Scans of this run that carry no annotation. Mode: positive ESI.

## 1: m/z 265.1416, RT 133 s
70.0358  3
72.0523  45
103.0273  4
116.0473  7
120.0572  100
121.0610  6
131.0260  4
133.0316  3
166.0659  11
176.0140  2

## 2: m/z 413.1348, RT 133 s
119.0102  2
129.0836  2
136.0393  100
137.0440  6
162.0206  64
163.0244  6
281.0859  27
282.0877  3

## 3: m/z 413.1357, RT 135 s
70.0356  2
116.0468  2
120.0413  4
136.0392  100
137.0436  6
162.0213  70
163.0209  4
173.1076  3
281.0862  30
282.0923  3

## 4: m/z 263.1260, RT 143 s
70.0364  11
103.0286  11
116.0468  26
117.0501  3
120.0573  100
121.0607  8
130.9798  2

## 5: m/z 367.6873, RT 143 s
110.0458  14
187.0878  18
232.9865  38
249.0830  10
278.9947  100
279.9984  13
280.9897  7
350.0713  40
351.0757  8
364.1513  10

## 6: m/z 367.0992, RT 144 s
110.0470  6
177.9769  8
221.9704  15
232.9863  100
233.9907  11
261.0197  7
278.9942  91
279.9936  9
281.0018  7
350.0724  17

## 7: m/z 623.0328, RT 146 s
331.9436  11
393.9652  15
413.9711  12
415.9659  10
455.9819  15
475.9900  19
477.9856  32
540.0040  88
558.0142  22
623.0323  100

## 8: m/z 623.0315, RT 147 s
393.9633  17
413.9691  11
415.9646  12
455.9828  18
475.9890  19
477.9851  33
540.0041  83
541.0096  10
558.0151  30
623.0315  100

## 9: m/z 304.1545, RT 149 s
72.0522  10
130.0418  8
132.0576  14
144.0594  17
146.0385  45
159.0714  36
170.0404  8
188.0525  100
189.0551  13
205.0815  11

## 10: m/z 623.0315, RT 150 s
331.9439  10
393.9634  17
415.9690  9
455.9824  14
475.9917  16
477.9846  31
540.0037  74
541.0089  8
558.0143  27
623.0311  100

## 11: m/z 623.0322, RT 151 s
393.9634  13
413.9704  9
415.9655  10
455.9824  13
475.9872  14
477.9856  27
540.0031  80
541.0032  9
558.0153  22
623.0311  100

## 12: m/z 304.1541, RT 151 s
90.0279  19
98.0703  15
110.0476  15
129.0771  13
132.0587  17
144.0592  24
158.0970  100
159.0737  19
159.0982  17
188.0531  42

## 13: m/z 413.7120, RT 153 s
106.0035  6
129.0794  6
145.0437  12
163.0660  100
164.0703  12
216.1242  14
234.1361  16
395.2373  78
396.2397  25
397.2524  8

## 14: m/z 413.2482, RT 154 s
106.0023  20
129.0789  11
145.0437  28
163.0644  100
164.0689  10
216.1222  18
234.1353  13
395.2371  34
396.2401  10
413.2476  17

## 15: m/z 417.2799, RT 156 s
106.0038  17
149.0750  52
163.0665  100
164.0684  11
220.1532  28
234.1443  14
238.1651  15
399.2694  46
400.2686  14
417.2808  83

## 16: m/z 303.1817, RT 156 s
116.0474  8
129.0787  8
130.0434  12
132.0585  44
142.0438  8
144.0570  8
144.0781  6
159.0710  100
160.0723  10
170.0410  29

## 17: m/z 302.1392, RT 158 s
114.0304  12
116.0470  10
130.0424  12
132.0579  45
142.0443  8
144.0601  9
144.0806  23
159.0712  100
160.0731  10
170.0404  20

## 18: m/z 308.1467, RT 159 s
86.0688  3
109.0768  3
113.0462  14
120.0574  8
133.0783  5
137.0013  52
151.0915  3
155.0971  100
156.0995  8
172.1253  38

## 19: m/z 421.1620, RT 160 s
120.0567  21
129.0799  13
163.0655  10
173.0741  11
244.1033  26
267.0989  10
363.1536  53
364.1591  11
418.2809  17
421.1614  100

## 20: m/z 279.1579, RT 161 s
69.0409  10
86.0692  100
87.0739  5
103.0295  2
120.0567  46
121.0598  5
166.0662  11

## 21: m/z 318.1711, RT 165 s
86.0691  34
132.0574  5
144.0583  8
146.0388  43
147.0411  3
159.0709  9
170.0395  4
188.0521  100
189.0549  12
205.0800  11

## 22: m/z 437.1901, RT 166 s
109.0767  14
133.0786  44
151.0906  55
169.1025  100
170.1070  11
188.0195  12
245.1063  18
291.1145  20
308.1408  20
437.1886  13

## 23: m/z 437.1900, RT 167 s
84.0170  12
109.0766  20
133.0794  43
142.0090  17
151.0906  57
169.1032  100
170.1059  12
188.0181  13
291.1154  18
308.1413  14

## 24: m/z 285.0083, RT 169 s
65.0090  4
92.0229  75
93.0261  4
108.0194  100
109.0233  5
110.0347  7
129.9935  13
155.9907  83
156.9934  4
157.9877  3

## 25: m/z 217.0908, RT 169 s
83.0214  51
99.0176  14
101.0328  18
111.0195  75
113.0348  31
127.0536  26
137.0369  9
155.0494  100
173.0611  41
217.0920  8

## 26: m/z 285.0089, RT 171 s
92.0230  81
93.0271  5
105.0453  4
108.0194  100
110.0365  7
116.0457  5
120.0576  7
129.9938  10
131.0617  4
155.9910  80

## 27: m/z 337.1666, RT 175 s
105.0444  12
117.0324  3
119.0485  7
120.0568  9
132.0579  79
133.0622  11
135.0562  7
192.0839  100
193.0873  14
318.1928  5

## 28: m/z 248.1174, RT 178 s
67.0253  4
75.9937  6
88.9798  14
99.0554  4
109.0762  23
127.0897  9
159.0630  100
160.0663  7
161.0592  5
161.0796  5

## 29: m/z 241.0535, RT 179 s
155.0649  6
170.0771  6
183.0748  6
184.0939  6
194.0794  8
196.0958  6
211.1071  31
212.1105  6
222.1124  6
239.1389  100

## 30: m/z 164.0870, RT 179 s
77.0100  8
79.0262  14
84.9319  3
95.0225  6
103.0286  21
104.0327  4
105.0206  5
105.0445  100
106.0490  11

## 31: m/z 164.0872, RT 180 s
77.0101  5
79.0271  13
80.0304  4
84.9325  7
95.0238  4
103.0297  22
105.0213  7
105.0446  100
106.0477  5

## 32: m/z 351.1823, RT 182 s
98.0696  10
120.0559  19
130.0411  6
132.0587  20
144.0596  7
146.0392  7
158.0973  100
159.0720  29
159.1013  8
170.0450  6

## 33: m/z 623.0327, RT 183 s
393.9637  16
413.9699  10
415.9685  10
455.9828  14
475.9893  20
477.9846  34
540.0044  87
541.0058  10
558.0153  28
623.0322  100

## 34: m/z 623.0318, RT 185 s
393.9647  17
413.9712  12
415.9651  8
455.9840  16
475.9908  17
477.9856  28
540.0045  75
541.0084  9
558.0145  24
623.0315  100

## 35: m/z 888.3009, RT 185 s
70.0354  8
86.0700  13
116.0468  16
159.0703  21
213.1075  100
214.1096  20
215.1200  8
284.1080  7
702.4135  6
888.2926  6

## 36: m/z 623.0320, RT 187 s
331.9445  10
393.9633  17
413.9691  10
415.9681  11
455.9833  15
475.9900  18
477.9858  31
540.0035  80
558.0162  25
623.0312  100

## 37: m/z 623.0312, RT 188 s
331.9437  10
393.9639  17
413.9704  11
415.9648  11
455.9826  16
475.9891  17
477.9843  29
540.0033  79
558.0144  28
623.0311  100

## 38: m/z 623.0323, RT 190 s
393.9627  17
413.9684  13
415.9658  13
455.9814  17
475.9886  18
477.9855  33
540.0036  86
541.0057  10
558.0157  26
623.0312  100

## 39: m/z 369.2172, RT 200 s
86.0681  5
105.0451  5
157.0812  5
159.0994  6
188.0979  5
213.0274  5
285.1737  5
351.2036  4
367.2024  10
369.2174  100

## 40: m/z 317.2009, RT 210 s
93.0437  14
145.0803  33
149.0745  35
163.0912  13
175.0927  27
195.0993  13
237.1491  14
271.1917  33
315.1880  25
317.1999  100

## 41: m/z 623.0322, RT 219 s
393.9644  17
413.9714  12
415.9675  10
455.9825  12
475.9894  17
477.9849  32
540.0033  87
541.0096  9
558.0153  26
623.0321  100

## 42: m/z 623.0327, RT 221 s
393.9644  17
413.9697  11
415.9659  12
455.9814  14
475.9891  19
477.9857  32
540.0037  81
541.0073  9
558.0146  29
623.0319  100

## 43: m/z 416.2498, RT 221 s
136.0392  11
188.0997  9
230.1524  10
278.1964  12
290.1989  12
357.1935  17
372.2564  100
373.1909  8
373.2600  24
375.2052  29

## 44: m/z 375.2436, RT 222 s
95.0583  9
109.0403  15
123.0564  11
130.9804  12
185.0815  10
237.1534  9
339.1830  45
357.1949  100
358.2001  25
373.1877  14

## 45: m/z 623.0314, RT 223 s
393.9659  19
413.9708  13
415.9680  10
455.9832  15
475.9899  19
477.9853  32
540.0032  80
541.0056  8
558.0134  27
623.0314  100

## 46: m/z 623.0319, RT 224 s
331.9442  9
393.9649  16
413.9702  10
415.9677  11
455.9826  14
475.9912  16
477.9845  30
540.0038  84
558.0169  24
623.0319  100

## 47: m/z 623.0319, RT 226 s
393.9637  21
413.9699  10
415.9651  11
455.9823  13
475.9896  14
477.9857  31
540.0049  86
541.0067  9
558.0137  24
623.0320  100

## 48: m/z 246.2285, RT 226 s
88.0504  8
106.0615  23
107.0627  7
109.0746  5
120.0565  8
172.0927  6
202.1986  9
228.2183  25
244.1908  11
246.2290  100

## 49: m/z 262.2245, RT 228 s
74.0322  3
88.0489  26
105.0449  2
118.0617  13
122.0571  5
127.0076  4
214.1999  100
215.2023  11
244.2115  7
262.2238  39

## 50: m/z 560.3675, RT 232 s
137.0743  30
208.0793  13
252.1565  39
263.1254  13
279.1836  49
280.1529  100
280.1867  21
281.1590  26
282.1677  75
560.3660  83

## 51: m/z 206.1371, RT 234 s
77.0101  5
79.0258  11
84.9324  3
91.0295  3
103.0291  12
105.0193  6
105.0448  100
106.0487  10

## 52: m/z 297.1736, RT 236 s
131.0625  26
145.0798  100
181.0829  39
195.0994  80
209.1163  32
236.1402  53
237.1475  29
251.1654  29
282.1491  29
297.1752  25

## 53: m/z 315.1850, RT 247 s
91.0274  6
133.0777  5
147.0592  100
148.0638  11
149.0737  6
159.0583  4
161.0761  5
163.0917  12
187.0936  7
253.1802  4

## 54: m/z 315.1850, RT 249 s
131.0620  13
145.0785  10
147.0596  100
149.0741  10
157.0801  12
163.0930  9
197.1157  12
199.1310  14
213.1113  14
269.1766  11

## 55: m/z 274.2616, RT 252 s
70.0357  3
88.0488  9
102.0663  4
106.0610  11
107.0649  1
212.2209  2
230.2329  5
256.2496  17
257.2542  3
274.2611  100

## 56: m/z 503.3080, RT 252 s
137.0013  11
137.0737  63
208.0803  20
223.0923  27
225.1077  31
279.1833  100
280.1895  51
281.1938  11
415.2059  16
503.3062  17

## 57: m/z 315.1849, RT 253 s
105.0446  14
133.0793  11
135.0931  10
147.0601  36
159.0967  9
161.0768  76
162.0796  11
213.1079  20
269.1774  23
315.1843  100

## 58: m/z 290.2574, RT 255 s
88.0487  25
118.0630  9
122.0593  3
242.2335  100
243.2366  14
272.2468  6
290.2577  42

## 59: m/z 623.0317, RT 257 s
393.9631  17
413.9714  10
415.9657  10
455.9831  18
475.9897  19
477.9851  32
540.0038  81
541.0061  9
558.0143  23
623.0319  100

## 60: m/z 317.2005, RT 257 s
149.0759  43
175.0933  42
197.1149  37
211.1331  41
215.1255  35
253.1818  44
255.1967  25
271.1926  45
315.0753  38
317.1996  100

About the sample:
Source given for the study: Several mushrooms species
MS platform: impact HD
Setting: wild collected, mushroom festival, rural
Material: mushroom fruiting body tissue
Extract: methanol
Data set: Mount Pisgah Mushrooms 2019 Samples
